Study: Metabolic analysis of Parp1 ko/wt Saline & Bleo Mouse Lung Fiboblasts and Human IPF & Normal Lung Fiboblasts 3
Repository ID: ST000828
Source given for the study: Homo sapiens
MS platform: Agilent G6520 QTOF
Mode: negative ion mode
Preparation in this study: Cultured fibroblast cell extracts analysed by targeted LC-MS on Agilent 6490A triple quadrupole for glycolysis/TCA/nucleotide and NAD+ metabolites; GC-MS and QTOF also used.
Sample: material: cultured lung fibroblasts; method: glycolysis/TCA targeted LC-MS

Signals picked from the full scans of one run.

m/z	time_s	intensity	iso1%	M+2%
249.036	1131	1.9e3	-	-
261.063	1134	1.6e3	-	-
347.039	1144	2.5e3	-	-
208.934	1146	4.1e3	-	-
343.071	1146	2.7e3	-	-
210.929	1147	2.1e3	-	-
170.832	1147	1.8e3	-	-
296.998	1153	2.2e3	-	-
275.016	1154	1.9e4	8	3
312.972	1154	4.1e3	-	-
197.039	1161	4.7e4	-	-
111.008	1161	5.1e3	16	-
294.992	1161	4.8e3	-	-
271.998	1161	2.7e3	-	-
301.012	1161	1.9e3	-	-
116.025	1163	5.2e3	-	-
191.019	1164	1.0e5	7	2
193.031	1165	1.6e3	-	-
579.024	1172	5.3e3	22	-
222.940	1172	2.2e3	-	-
184.985	1173	6.8e3	-	-
173.006	1173	3.8e3	-	-
129.019	1174	3.7e3	-	-
132.867	1182	7.3e3	-	-
402.010	1186	4.5e3	-	-
134.865	1188	7.4e3	-	-
136.862	1189	2.8e3	-	-
170.832	1192	2.3e3	-	-
168.835	1193	1.6e3	-	-
172.830	1194	2.0e3	-	-
210.927	1197	2.3e3	-	-
249.035	1198	1.9e3	-	-
402.993	1205	1.3e4	15	4
173.956	1205	1.6e3	-	-
441.038	1206	4.8e3	-	-
426.020	1207	3.7e4	15	3
463.976	1207	7.5e3	12	12
440.949	1207	2.5e3	-	-
537.909	1207	1.7e3	-	-
448.001	1208	2.2e3	18	-
174.953	1208	1.7e3	-	-
440.129	1216	3.6e3	27	-
173.958	1216	1.8e3	-	-
249.036	1222	2.0e3	-	-
156.989	1222	1.6e3	-	-
368.997	1230	2.7e3	-	-
320.061	1235	1.9e4	15	-
240.051	1235	2.8e3	-	-
302.051	1236	1.2e4	13	-
358.016	1237	3.7e3	-	-
338.987	1238	3.2e4	-	-
376.943	1239	9.7e3	9	14
174.953	1239	1.8e3	-	-
360.969	1241	3.1e3	-	-
339.991	1241	3.0e3	-	-
450.875	1243	1.6e3	-	-
174.952	1246	1.7e3	-	-
442.015	1254	9.1e3	15	-
173.955	1267	2.0e3	-	-
174.953	1267	1.8e3	-	-
132.936	1271	1.8e3	-	-
519.931	1279	3.0e3	-	-
481.975	1280	1.0e4	-	-
402.010	1283	2.3e3	-	-
174.956	1290	2.1e3	-	-
288.908	1292	1.6e3	-	-
402.993	1297	6.0e3	-	-
558.872	1298	1.9e3	-	-
482.959	1300	2.7e4	14	5
520.915	1300	7.7e3	13	-
504.942	1303	2.4e3	-	-
306.075	1307	2.8e3	-	-
505.986	1308	8.5e4	15	4
581.900	1308	4.1e3	20	20
544.944	1308	3.2e3	-	-
565.928	1308	3.1e3	-	-
545.942	1308	2.6e3	24	40
426.020	1309	1.4e4	-	-
527.967	1309	5.9e3	19	-
543.942	1311	2.2e4	-	-
217.002	1311	3.4e3	-	-
194.906	1311	1.8e3	-	-
427.022	1313	2.1e3	-	-
174.954	1313	2.0e3	-	-
959.982	1331	1.7e3	-	-
173.957	1337	2.3e3	-	-
249.035	1343	1.8e3	-	-
312.907	1348	1.8e3	-	-
258.920	1349	3.4e3	22	-
288.909	1351	1.7e3	-	-
336.895	1355	1.7e3	-	-
543.961	1357	1.8e3	-	-
522.984	1359	2.1e3	40	-
442.015	1362	3.9e3	18	-
288.906	1362	1.7e3	-	-
521.982	1363	1.5e4	-	-
559.937	1363	4.1e3	16	13
543.954	1363	1.6e3	-	-
543.960	1366	1.8e3	-	-
210.929	1374	4.2e3	-	-
174.955	1393	2.6e3	-	-
261.057	1402	1.6e3	-	-
249.037	1421	1.6e3	-	-
288.907	1425	1.7e3	-	-
288.909	1458	1.7e3	-	-
286.911	1466	3.6e3	-	-
959.990	1488	1.6e3	-	-
249.036	1500	1.7e3	-	-
173.957	1501	3.0e3	-	-
288.908	1556	1.8e3	-	-
207.069	1561	4.5e3	-	-
312.907	1570	2.3e3	-	-
336.897	1574	2.5e3	-	-
155.946	1574	1.6e3	-	-
232.924	1575	7.1e3	-	-
330.916	1575	2.3e3	-	-
258.920	1576	4.5e3	-	-
208.934	1580	9.2e3	-	-
210.930	1584	4.1e3	-	-
288.908	1590	1.8e3	-	-
336.895	1590	1.6e3	-	-
136.936	1611	2.8e3	-	-
249.037	1612	1.7e3	-	-
172.957	1616	2.3e4	-	-
174.955	1620	3.4e3	-	-
1062.018	1620	3.1e3	-	-
154.946	1621	1.1e4	-	-
285.098	1626	1.6e3	-	-
285.099	1634	1.8e3	-	-
880.020	1635	1.6e4	20	-
807.989	1635	2.4e3	-	-
1176.231	1635	1.7e3	-	-
235.180	1636	2.5e3	-	-
281.248	1636	1.8e3	-	-
311.168	1641	2.4e3	-	-
241.216	1642	2.1e3	-	-
249.036	1642	1.9e3	-	-
255.232	1643	3.2e4	21	-
959.991	1646	2.3e3	-	-
210.930	1670	3.3e3	-	-
311.168	1670	2.2e3	-	-
293.177	1675	2.0e3	31	-
258.920	1699	1.7e3	-	-
235.179	1699	1.7e3	-	-
285.099	1711	2.0e3	-	-
176.044	1725	1.8e3	-	-
157.122	1732	1.9e3	-	-
241.216	1737	2.1e3	-	-
176.045	1753	1.7e3	-	-
311.167	1755	1.9e3	-	-
285.100	1756	2.4e3	-	-
258.919	1756	1.8e3	-	-
258.921	1764	1.6e3	-	-
249.033	1805	3.9e3	-	-
983.998	1807	1.6e3	-	-
134.894	1838	1.8e3	-	-
208.070	1866	1.9e3	-	-
857.974	1932	1.9e3	-	-
115.076	1944	1.6e3	-	-
176.044	1964	1.8e3	-	-
